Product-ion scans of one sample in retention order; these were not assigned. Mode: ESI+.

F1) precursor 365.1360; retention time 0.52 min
365.135  100
219.956  4
347.113  3
223.112  3
215.135  3
286.125  3
324.061  3
152.071  3
163.074  3
287.099  3
143.077  2
216.967  2
231.143  2
337.071  2

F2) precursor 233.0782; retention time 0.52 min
233.080  100
143.120  11
215.090  9
123.043  9
158.088  9
215.025  9
118.141  9
83.058  8
209.056  8
164.980  8
126.054  8
112.087  7
129.108  7
216.105  7

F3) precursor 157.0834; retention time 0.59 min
157.082  100
97.028  20
112.075  17
116.070  17
112.111  14
146.028  13
97.063  10
138.990  8
139.112  8
84.046  8
99.042  7
155.109  7
111.077  6
133.972  6

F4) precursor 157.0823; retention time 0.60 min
157.084  100
112.077  39
112.112  27
133.042  9
115.074  9
132.040  9
139.042  9
140.064  8
142.066  8
97.026  8
138.023  7
83.050  7
128.949  7
142.993  6

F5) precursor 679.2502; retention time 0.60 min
365.136  100
337.104  73
366.136  15
338.104  13
365.071  10
339.103  6
415.028  6
273.033  6
240.074  5
167.074  5
504.125  5
676.959  5
585.222  5
677.291  5

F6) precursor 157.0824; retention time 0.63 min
157.083  100
112.077  31
112.111  26
106.990  20
140.077  11
125.002  10
138.054  7
83.048  7
120.087  7
124.003  6
116.001  6
97.025  5
139.037  5
143.015  5

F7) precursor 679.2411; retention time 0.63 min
365.138  100
337.104  71
366.137  37
338.090  17
589.113  11
373.402  8
328.111  7
192.891  7
441.175  7
521.193  7
413.072  6
263.142  6
333.157  6
363.052  6

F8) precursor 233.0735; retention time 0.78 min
209.065  100
214.155  59
215.022  59
215.125  57
213.007  56
174.008  52
211.070  51
106.037  41
171.036  41
151.081  38
207.086  38
128.061  36
149.060  36
231.168  35

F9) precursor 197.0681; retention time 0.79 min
197.067  100
140.047  12
148.042  12
173.007  9
95.077  9
98.063  8
140.021  8
158.053  8
151.121  8
176.067  7
179.065  7
179.129  7
131.012  7
193.026  6

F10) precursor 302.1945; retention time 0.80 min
302.196  100
123.116  21
102.091  19
229.235  9
150.024  9
214.105  9
196.973  7
139.077  7
240.135  7
84.012  6
228.066  6
285.047  6
128.097  6
129.067  6

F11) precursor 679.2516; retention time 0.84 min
365.135  100
337.105  44
366.140  24
442.457  5
626.016  5
583.584  4
173.078  3
366.109  3
367.147  3
580.177  3
362.100  3
194.085  3
238.035  3
314.978  3

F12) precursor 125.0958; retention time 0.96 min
125.098  100
84.960  14
107.083  14
97.066  12
83.032  7
102.947  7
113.055  5
115.964  5

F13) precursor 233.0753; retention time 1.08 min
233.078  100
197.013  12
209.065  11
105.033  9
197.075  9
101.057  8
139.011  8
227.057  6
171.032  6
179.003  6
192.001  6
84.965  5
215.059  5
219.007  5

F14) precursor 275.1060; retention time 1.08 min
275.108  100
203.999  11
267.846  11
164.016  10
163.038  10
136.075  9
139.060  8
259.120  8
127.094  8
135.105  8
210.089  8
161.061  7
149.057  7
173.036  6

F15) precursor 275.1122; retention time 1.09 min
163.075  100
267.053  84
246.954  77
219.059  74
178.999  72
194.966  72
196.053  72
136.074  65
217.060  58
175.075  56
214.073  56
247.089  53
259.105  53
179.069  51

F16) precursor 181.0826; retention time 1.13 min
181.085  100
137.057  26
165.052  14
166.052  9
147.058  8
159.968  6
107.086  6
111.970  6
163.149  6
157.975  5
138.936  5
113.963  5
177.976  5

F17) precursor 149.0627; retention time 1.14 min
149.059  100
105.034  30
98.982  4
134.043  3
125.019  3
110.038  2
135.050  2
125.038  2
112.094  2
140.955  1

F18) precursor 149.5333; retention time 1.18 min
105.032  100
132.001  30
89.940  29
144.011  29
136.037  26
89.064  25
113.963  25
126.045  22
95.045  20
106.038  20
130.967  18
86.969  17
105.067  16
107.090  16

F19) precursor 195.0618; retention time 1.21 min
195.063  100
135.046  12
137.067  10
154.006  8
133.084  7
136.932  6
172.972  6
105.048  5
141.118  5
150.050  4
188.972  4
178.996  4
83.025  4

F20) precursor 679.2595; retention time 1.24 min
365.136  100
337.102  58
338.105  21
366.136  19
203.091  8
345.009  7
365.701  6
313.300  6
473.554  6
537.176  6
309.041  5
569.659  5
627.812  5
163.072  5

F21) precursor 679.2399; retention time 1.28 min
365.135  100
337.104  47
366.139  33
338.105  21
297.041  6
367.140  5
227.041  4
217.002  4
537.543  4
122.024  4
162.965  4
113.056  4
251.916  4
355.189  4

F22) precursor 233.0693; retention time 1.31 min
197.013  100
215.024  77
218.076  47
105.029  42
209.039  41
148.010  40
161.094  37
114.070  34
209.067  34
216.028  34
161.995  33
219.054  30
178.090  29
178.998  28

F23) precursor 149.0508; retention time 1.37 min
105.033  100
77.013  8
125.036  8
115.006  7
77.040  6
106.037  6
131.003  6
135.104  6

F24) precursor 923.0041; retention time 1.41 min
923.015  100
789.990  64
677.977  48
247.932  30
565.966  27
790.990  11
321.927  11
299.926  9
678.978  9
250.909  8
175.987  7
341.926  7
657.968  7
319.934  6

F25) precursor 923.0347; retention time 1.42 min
789.990  100
677.979  52
565.959  39
678.980  32
790.990  24
321.927  23
451.944  18
247.930  18
250.908  17
543.965  16
453.944  16
341.939  15
155.983  14
246.927  13

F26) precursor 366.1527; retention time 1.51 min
187.083  100
364.177  73
105.887  71
251.154  71
199.091  58
232.106  58
196.039  56
226.009  56
105.033  51
207.025  51
186.136  49
214.945  49
351.132  49
287.080  47

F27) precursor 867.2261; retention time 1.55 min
445.109  100
446.116  51
139.036  22
653.155  17
291.087  16
424.149  14
591.036  12
292.079  11
435.188  11
499.166  10
147.045  10
448.140  10
356.937  9
343.027  9

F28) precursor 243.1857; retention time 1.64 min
243.185  100
102.092  64
123.116  22
180.021  19
233.070  14
194.866  11
161.069  11
193.041  10
167.048  9
123.063  9
182.955  8
184.164  8
237.069  8
86.093  8

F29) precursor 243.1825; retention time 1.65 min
243.185  100
102.090  31
180.021  15
163.073  10
123.119  6
220.088  6
156.132  5
98.952  5
175.110  5
183.102  5
81.069  5
186.088  5
199.112  4
209.057  4

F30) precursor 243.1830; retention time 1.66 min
243.185  100
123.118  30
102.090  18
86.098  13
180.023  9
84.090  8
200.947  8
212.054  8
199.167  7
180.112  7
181.045  7
95.086  7
201.046  6
226.063  6

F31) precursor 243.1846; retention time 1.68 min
102.092  100
86.096  23
123.120  20
180.022  18
181.048  18
128.100  15
130.093  15
161.039  14
147.047  13
164.948  13
157.082  10
222.037  10
169.076  10
85.066  9

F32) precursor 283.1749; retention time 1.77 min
89.059  100
283.177  79
133.085  78
177.113  33
157.104  11
151.037  10
269.079  9
211.012  7
237.029  7
149.137  7
213.070  7
139.113  6
154.062  6
221.167  6

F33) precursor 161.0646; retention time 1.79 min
161.065  100
126.045  14
139.055  9
149.059  6
121.062  6
115.074  5
113.097  5
139.982  5
100.988  5
125.057  4
143.070  4
116.971  4
148.050  4

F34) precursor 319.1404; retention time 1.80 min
319.139  100
277.128  14
150.061  12
303.133  10
317.146  7
269.148  6
260.102  6
278.130  6
302.204  6
306.065  6
268.020  6
285.908  6
87.044  6
270.136  6

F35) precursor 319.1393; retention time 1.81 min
319.136  100
259.111  9
302.129  8
309.115  8
156.066  8
186.043  7
161.071  7
277.126  7
162.092  6
261.129  6
141.072  6
278.167  5
231.068  5
112.040  4

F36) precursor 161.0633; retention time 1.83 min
161.065  100
136.950  7
98.979  7
148.060  7
105.032  6
118.942  6
113.026  5
134.063  4

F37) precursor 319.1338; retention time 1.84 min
319.136  100
261.131  14
149.059  5
297.046  5
317.077  5
161.059  5
277.129  5
145.087  4
150.062  4
303.159  4
160.077  4
286.174  4
130.014  4
271.110  4

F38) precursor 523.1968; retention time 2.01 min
337.105  100
338.101  48
209.078  26
149.061  16
311.258  15
375.120  13
507.499  12
493.214  11
309.125  10
405.005  9
136.060  9
140.065  8
472.150  7
259.057  7

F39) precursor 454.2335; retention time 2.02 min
454.237  100
239.079  13
452.173  13
239.126  12
136.054  11
80.050  10
222.085  10
228.103  10
428.051  10
267.063  10
301.032  9
361.714  9
140.067  9
260.032  9

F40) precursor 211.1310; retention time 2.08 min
149.059  100
105.033  39
211.127  13
150.062  12
169.118  10
117.093  8
178.061  8
153.093  6
135.076  6
131.089  6
192.103  6
150.043  5
176.114  5
107.048  5

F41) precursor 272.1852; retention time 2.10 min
272.187  100
253.108  20
224.872  17
230.862  17
184.991  14
164.078  13
253.154  13
153.058  12
254.173  12
248.095  12
141.093  11
201.081  11
217.077  11
137.056  10

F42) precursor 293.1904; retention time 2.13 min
293.190  100
202.108  49
193.140  39
123.117  32
102.088  18
219.210  11
267.058  11
215.023  10
145.055  8
284.093  8
192.149  7
81.070  7
193.075  7
278.141  7

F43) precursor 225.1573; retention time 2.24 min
207.151  100
225.160  86
175.047  13
111.055  11
137.111  10
105.032  10
179.152  9
93.069  8
179.132  8
193.063  8
181.950  8
155.065  7
179.066  7
109.075  7

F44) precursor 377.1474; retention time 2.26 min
377.144  100
243.088  55
149.060  17
375.162  16
216.075  14
105.032  13
111.043  13
198.065  13
359.184  13
207.046  10
358.148  10
211.026  10
125.097  9
233.075  9

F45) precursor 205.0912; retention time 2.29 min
205.090  100
183.074  26
161.070  12
163.026  12
190.048  12
146.059  9
153.053  9
183.002  8
121.101  7
181.031  7
171.034  7
126.045  6
163.001  6
197.008  6

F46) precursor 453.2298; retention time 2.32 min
453.229  100
435.216  20
451.216  14
149.060  12
437.218  9
415.135  7
413.106  7
387.126  6
220.102  6
299.075  6
435.163  5
283.149  5
279.112  5
307.103  5

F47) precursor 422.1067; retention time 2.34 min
195.065  100
420.200  61
361.132  32
151.039  24
422.102  24
123.046  13
196.070  13
124.037  11
403.150  10
137.051  8
362.143  8
182.059  8
168.077  8
365.183  7

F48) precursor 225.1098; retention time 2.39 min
225.111  100
158.040  14
207.144  13
189.126  12
168.975  10
189.051  9
207.098  9
183.065  8
215.082  8
95.086  8
137.023  8
136.078  7
137.106  7
179.138  7

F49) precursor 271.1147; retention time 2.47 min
271.115  100
229.019  13
247.022  12
249.062  11
267.036  10
265.049  7
248.035  6
269.130  5
174.991  4
217.131  4
123.126  4
116.072  4
226.184  4
209.111  3

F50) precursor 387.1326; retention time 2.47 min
387.132  100
249.064  61
231.054  60
213.044  21
195.034  14
250.065  8
385.221  7
385.125  5
86.099  5
232.057  5
385.180  5
193.040  4
384.764  3
177.037  3

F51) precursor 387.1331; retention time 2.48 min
387.136  100
231.054  76
249.064  51
385.168  15
269.135  13
169.047  12
219.100  11
343.108  10
371.194  10
263.036  10
294.115  10
385.105  10
385.218  9
177.059  9

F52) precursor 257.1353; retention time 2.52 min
257.136  100
193.137  8
85.100  8
139.011  8
132.013  8
233.040  7
238.189  7
131.056  7
163.075  7
141.957  7
208.079  7
239.128  7
249.128  7
200.092  6

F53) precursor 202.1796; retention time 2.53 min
202.178  100
143.108  84
177.953  13
137.118  10
144.105  9
95.075  9
118.900  8
137.091  8
142.130  8
165.056  8
154.957  7
177.974  7
139.109  6
107.087  6

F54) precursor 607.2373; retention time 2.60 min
605.223  100
607.236  86
365.136  14
445.187  14
337.105  9
267.157  7
446.182  6
323.144  5
189.050  5
293.137  4
367.184  4
301.168  4
181.053  4
379.124  4

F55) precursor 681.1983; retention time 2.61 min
365.134  100
337.106  87
681.205  60
366.141  40
338.108  19
519.143  13
267.124  11
249.109  9
367.186  9
605.233  8
502.134  8
520.158  7
158.104  7
337.049  6

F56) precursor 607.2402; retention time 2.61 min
605.224  100
337.100  43
365.139  43
291.120  39
292.119  16
293.140  14
265.136  13
189.052  10
604.311  10
468.174  10
265.099  9
332.115  9
442.725  8
407.049  8

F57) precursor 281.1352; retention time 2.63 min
281.135  100
225.112  11
159.080  11
261.158  10
211.068  9
220.156  9
176.083  8
208.112  8
165.095  7
263.129  7
263.886  7
127.075  7
145.047  6
98.975  6

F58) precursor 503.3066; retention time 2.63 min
133.087  100
503.309  96
89.060  69
177.111  57
221.135  18
459.280  13
87.044  11
178.117  10
131.069  8
265.164  7
309.187  7
239.149  6
283.173  5
222.140  5

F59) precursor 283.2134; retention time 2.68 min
283.212  100
112.088  40
123.041  25
281.136  19
265.140  16
225.111  15
165.095  12
215.019  12
276.189  12
147.050  10
159.110  10
97.064  9
99.048  8
190.124  8

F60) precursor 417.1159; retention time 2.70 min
417.115  100
249.119  13
233.074  11
274.138  11
397.139  10
177.061  8
267.201  8
283.150  8
273.079  7
273.163  7
322.149  7
415.316  7
95.013  7
123.044  7

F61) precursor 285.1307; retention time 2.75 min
285.131  100
99.046  10
231.085  5
265.101  5
115.006  5
283.154  5
188.105  5
212.101  4
257.161  4
180.103  4
123.121  4
205.070  4
161.099  4
141.088  4

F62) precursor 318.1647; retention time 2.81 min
318.165  100
149.061  68
150.063  37
316.151  12
244.097  12
297.060  11
202.055  9
150.092  9
275.020  9
120.066  9
237.052  8
273.085  8
105.032  8
170.065  8

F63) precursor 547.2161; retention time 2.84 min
285.130  100
547.215  35
319.104  17
337.106  14
267.156  13
545.265  11
286.130  11
233.076  8
338.106  7
301.093  6
545.146  6
227.066  4
209.045  4
137.057  4

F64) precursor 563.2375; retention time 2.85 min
563.238  100
319.107  83
245.068  50
263.081  33
301.097  19
227.063  18
337.106  17
320.110  16
561.251  11
338.109  7
354.172  7
247.087  7
285.132  6
305.132  6

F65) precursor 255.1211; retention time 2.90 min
255.123  100
195.085  12
126.061  10
87.042  10
200.102  10
119.057  9
83.039  9
163.068  9
143.079  8
237.189  7
192.070  7
240.086  7
99.054  7
210.147  7

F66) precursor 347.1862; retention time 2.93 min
347.182  100
147.042  44
177.114  37
133.086  22
89.063  21
161.064  20
87.045  19
163.071  18
137.063  17
329.170  17
126.089  16
155.097  16
223.128  16
235.113  15

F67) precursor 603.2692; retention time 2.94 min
415.164  100
263.080  41
245.069  30
416.167  21
227.059  17
433.174  5
264.083  5
209.048  4
417.167  3
246.074  3
281.091  3
434.175  1
419.158  1
189.042  1

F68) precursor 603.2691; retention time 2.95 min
415.163  100
263.080  36
245.070  31
416.167  20
227.059  14
264.084  4
433.172  4
209.047  4
417.167  3
246.073  3
281.090  3
228.063  1
434.174  1
265.080  1

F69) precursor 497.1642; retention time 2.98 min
497.163  100
307.153  20
495.231  14
289.149  12
370.685  10
144.081  8
367.186  8
313.116  7
353.085  7
184.177  7
194.124  7
309.120  7
309.153  6
221.093  6

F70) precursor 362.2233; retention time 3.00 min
89.060  100
133.088  84
177.110  51
102.069  43
163.074  36
155.098  25
80.055  18
199.126  18
221.152  17
263.077  16
146.094  14
345.171  14
134.087  12
185.080  12

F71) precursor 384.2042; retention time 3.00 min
384.205  100
382.202  6
382.156  5
89.060  5
133.086  4
381.663  4
365.159  3
367.075  3
223.135  3
327.193  2
254.157  2
373.704  2
144.080  2
177.117  2

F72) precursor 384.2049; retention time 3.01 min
384.205  100
89.061  11
364.211  10
367.104  10
381.676  8
211.093  7
255.105  7
225.105  6
382.162  6
171.054  6
351.081  5
249.126  5
376.180  5
123.046  5

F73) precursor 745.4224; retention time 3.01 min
745.421  100
429.146  15
337.102  10
232.068  8
225.139  6
256.890  6
238.838  5
742.251  5
695.134  5
371.192  5
443.663  5
568.268  5
702.534  5
411.137  5

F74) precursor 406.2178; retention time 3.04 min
406.217  100
89.061  10
133.086  8
166.093  7
403.713  6
188.103  5
213.076  3
404.214  3
403.215  3
272.110  3
177.113  3
294.166  3
210.119  2
276.141  2

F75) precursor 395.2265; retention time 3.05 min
89.059  100
133.084  99
166.089  71
188.101  42
144.076  42
177.113  32
393.233  30
210.115  28
393.191  28
359.188  22
167.069  17
232.128  14
221.132  13
367.946  12

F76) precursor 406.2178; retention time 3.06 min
406.218  100
89.062  7
232.132  6
403.704  6
395.225  5
133.085  5
129.061  3
403.216  3
403.651  3
359.152  3
382.200  3
210.113  3
144.084  2
177.110  2

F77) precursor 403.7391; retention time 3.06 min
166.089  100
188.103  69
210.116  58
133.084  53
89.059  45
337.107  39
177.110  38
232.141  36
402.172  33
342.215  32
235.089  29
385.188  28
160.048  27
331.102  25

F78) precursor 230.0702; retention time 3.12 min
230.070  100
105.034  63
215.022  40
197.011  25
150.063  22
149.060  20
207.053  10
179.001  9
181.039  9
225.066  8
163.027  7
216.025  5
160.993  4
180.004  4

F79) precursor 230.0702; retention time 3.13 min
230.071  100
105.034  57
215.021  29
149.059  24
197.012  16
207.058  14
106.037  10
150.062  10
181.039  9
179.001  8
212.097  8
213.111  4
163.031  4
216.032  4

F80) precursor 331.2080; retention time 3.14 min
331.210  100
149.059  61
329.196  7
125.098  5
150.062  4
285.070  4
293.179  3
313.157  3
181.007  3
277.118  3
266.213  3
294.081  3
288.066  3
105.033  2

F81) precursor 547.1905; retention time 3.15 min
337.104  100
338.108  18
233.078  17
181.050  6
339.108  3
343.104  2
335.143  1
291.059  1
296.705  1
184.073  1
234.078  1
325.095  1
310.345  1
527.294  1

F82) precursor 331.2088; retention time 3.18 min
331.210  100
149.060  62
329.189  8
225.112  5
147.118  4
197.013  4
151.097  4
155.091  4
315.130  4
265.073  3
189.104  3
143.108  3
131.072  3
279.040  3

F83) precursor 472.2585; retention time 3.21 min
472.258  100
461.278  10
469.283  9
188.100  9
265.140  8
469.748  8
469.246  7
355.109  6
232.124  6
470.259  6
254.140  6
166.088  6
265.162  6
133.086  5

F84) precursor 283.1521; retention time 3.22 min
283.152  100
223.133  19
281.140  15
264.211  10
265.154  9
105.031  9
205.124  8
101.028  7
166.100  7
193.169  7
206.020  7
223.068  7
204.053  7
261.102  6

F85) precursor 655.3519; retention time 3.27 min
655.356  100
337.106  76
338.108  57
652.352  18
89.058  15
437.234  14
652.884  12
653.377  12
644.364  11
133.087  10
338.053  10
87.046  9
339.105  9
639.267  9

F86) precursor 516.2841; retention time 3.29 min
516.285  100
305.146  9
89.059  9
177.117  8
276.162  7
505.784  7
133.085  7
495.290  7
188.099  6
193.158  6
498.201  5
513.261  5
505.294  5
507.295  5

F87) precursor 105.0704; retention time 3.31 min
105.070  100
79.055  10
77.038  3

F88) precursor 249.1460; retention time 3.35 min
249.147  100
193.090  8
159.005  6
165.131  6
95.087  6
137.098  6
183.008  6
236.120  6
154.007  5
175.027  5
198.036  5
155.067  5
155.113  5
178.153  5

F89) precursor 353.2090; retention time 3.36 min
351.213  100
182.081  68
164.070  40
351.176  31
353.212  14
124.084  8
183.078  7
233.085  7
275.133  7
321.151  7
169.064  6
207.055  6
202.110  6
239.177  6

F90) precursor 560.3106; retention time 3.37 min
560.312  100
166.090  12
89.060  11
549.315  10
133.086  10
144.076  9
558.339  8
189.046  8
557.271  7
177.109  6
507.290  6
337.120  6
557.839  6
549.825  5

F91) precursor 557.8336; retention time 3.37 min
549.315  100
555.203  82
133.085  62
557.835  50
277.091  42
337.097  38
334.229  35
279.107  34
538.326  33
555.358  33
463.207  32
185.048  31
486.107  30
373.190  28

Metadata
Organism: Homo sapiens
Instrument: maXis
Material: feces
Title: Danone fermentation study
Tags: fecal, fermentation, fermented foods
Repository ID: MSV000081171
